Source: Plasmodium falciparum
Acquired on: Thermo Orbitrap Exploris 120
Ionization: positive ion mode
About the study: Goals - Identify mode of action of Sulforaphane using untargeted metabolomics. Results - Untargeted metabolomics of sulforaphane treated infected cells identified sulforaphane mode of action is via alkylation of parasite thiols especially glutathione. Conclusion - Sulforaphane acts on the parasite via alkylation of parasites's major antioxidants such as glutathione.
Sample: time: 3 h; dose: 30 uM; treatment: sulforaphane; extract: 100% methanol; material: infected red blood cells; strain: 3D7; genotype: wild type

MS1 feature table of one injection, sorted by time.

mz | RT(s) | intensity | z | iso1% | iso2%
81.045 | 9 | 2.2e6 | - | - | -
233.915 | 9 | 6.8e5 | - | - | -
100.112 | 18 | 6.0e5 | - | - | -
340.246 | 20 | 5.3e5 | - | - | -
227.168 | 21 | 3.4e5 | - | - | -
81.045 | 22 | 2.2e6 | - | - | -
162.149 | 23 | 1.8e6 | - | - | -
88.076 | 24 | 8.3e5 | - | - | -
209.165 | 24 | 4.8e5 | - | - | -
340.272 | 24 | 4.4e5 | - | - | -
227.185 | 26 | 2.4e5 | - | - | -
162.149 | 27 | 2.0e6 | - | - | -
81.045 | 28 | 2.0e6 | - | - | -
90.091 | 31 | 1.3e6 | - | - | -
307.714 | 31 | 2.1e5 | - | - | -
340.747 | 34 | 2.4e5 | - | - | -
227.169 | 35 | 2.9e5 | - | - | -
81.045 | 36 | 2.1e6 | - | - | -
340.273 | 40 | 4.6e5 | 2 | 41 | -
163.152 | 40 | 2.6e5 | - | - | -
88.076 | 42 | 8.9e5 | - | - | -
219.174 | 42 | 4.0e5 | - | - | -
144.982 | 43 | 2.0e6 | - | - | -
90.091 | 43 | 1.6e6 | - | - | -
100.112 | 43 | 5.3e5 | - | - | -
340.246 | 43 | 4.8e5 | 2 | 44 | -
81.045 | 49 | 2.1e6 | - | - | -
227.168 | 49 | 4.0e5 | - | - | -
74.096 | 52 | 6.1e5 | - | - | -
229.182 | 55 | 3.1e5 | - | - | -
340.272 | 56 | 4.4e5 | - | - | -
526.372 | 56 | 2.4e5 | - | - | -
75.613 | 57 | 9.7e5 | - | - | -
90.091 | 59 | 1.4e6 | - | - | -
100.112 | 59 | 5.4e5 | - | - | -
81.045 | 60 | 1.9e6 | - | - | -
227.168 | 61 | 3.1e5 | - | - | -
213.178 | 61 | 2.3e5 | - | - | -
100.112 | 66 | 5.4e5 | - | - | -
209.165 | 66 | 4.8e5 | - | - | -
144.982 | 67 | 1.9e6 | - | - | -
340.273 | 79 | 4.6e5 | 2 | 47 | -
315.300 | 79 | 3.3e5 | - | - | -
74.096 | 80 | 6.7e5 | - | - | -
104.107 | 80 | 2.8e5 | - | - | -
88.076 | 81 | 9.4e5 | - | - | -
81.045 | 82 | 2.2e6 | - | - | -
679.481 | 82 | 3.7e5 | - | - | -
227.168 | 82 | 3.4e5 | - | - | -
340.248 | 82 | 2.5e5 | - | - | -
209.165 | 83 | 4.9e5 | - | - | -
81.045 | 88 | 2.2e6 | - | - | -
144.982 | 91 | 1.9e6 | - | - | -
90.091 | 91 | 1.5e6 | - | - | -
88.076 | 92 | 9.5e5 | - | - | -
340.246 | 92 | 4.5e5 | 2 | 39 | -
227.168 | 92 | 3.4e5 | - | - | -
340.249 | 94 | 3.5e5 | 2 | 49 | -
340.273 | 96 | 4.4e5 | - | - | -
81.045 | 98 | 2.0e6 | - | - | -
88.076 | 104 | 8.1e5 | - | - | -
679.542 | 104 | 2.9e5 | - | - | -
462.349 | 105 | 3.2e5 | - | - | -
166.089 | 106 | 3.5e5 | - | - | -
340.277 | 107 | 2.2e5 | - | - | -
100.112 | 108 | 5.8e5 | - | - | -
144.982 | 109 | 1.9e6 | - | - | -
104.071 | 109 | 7.0e5 | - | - | -
112.087 | 109 | 5.9e5 | - | - | -
89.071 | 109 | 4.1e5 | - | - | -
88.076 | 110 | 8.6e5 | - | - | -
389.812 | 110 | 2.8e5 | - | - | -
340.246 | 116 | 4.8e5 | - | - | -
227.168 | 116 | 3.2e5 | - | - | -
81.045 | 117 | 2.0e6 | - | - | -
144.982 | 117 | 1.8e6 | 1 | 6 | 46
117.139 | 117 | 1.0e6 | - | - | -
95.060 | 117 | 5.0e5 | - | - | -
349.265 | 117 | 2.9e5 | - | - | -
90.091 | 119 | 1.7e6 | - | - | -
88.076 | 119 | 7.7e5 | - | - | -
117.139 | 122 | 1.1e6 | - | - | -
74.096 | 122 | 6.3e5 | - | - | -
72.081 | 122 | 6.3e5 | - | - | -
171.113 | 123 | 1.6e6 | - | - | -
340.273 | 123 | 4.5e5 | - | - | -
75.613 | 124 | 9.8e5 | - | - | -
453.316 | 124 | 3.2e5 | - | - | -
227.168 | 125 | 3.0e5 | - | - | -
88.076 | 127 | 8.1e5 | - | - | -
340.249 | 129 | 2.5e5 | - | - | -
340.278 | 129 | 2.1e5 | - | - | -
104.071 | 130 | 6.8e5 | - | - | -
340.273 | 130 | 3.6e5 | - | - | -
186.124 | 130 | 3.0e5 | - | - | -
348.773 | 131 | 3.3e5 | - | - | -
227.169 | 131 | 2.4e5 | 2 | 33 | -
679.542 | 133 | 2.5e5 | 1 | 63 | -
401.248 | 133 | 2.1e5 | - | - | -
383.218 | 134 | 9.7e5 | 1 | 23 | -
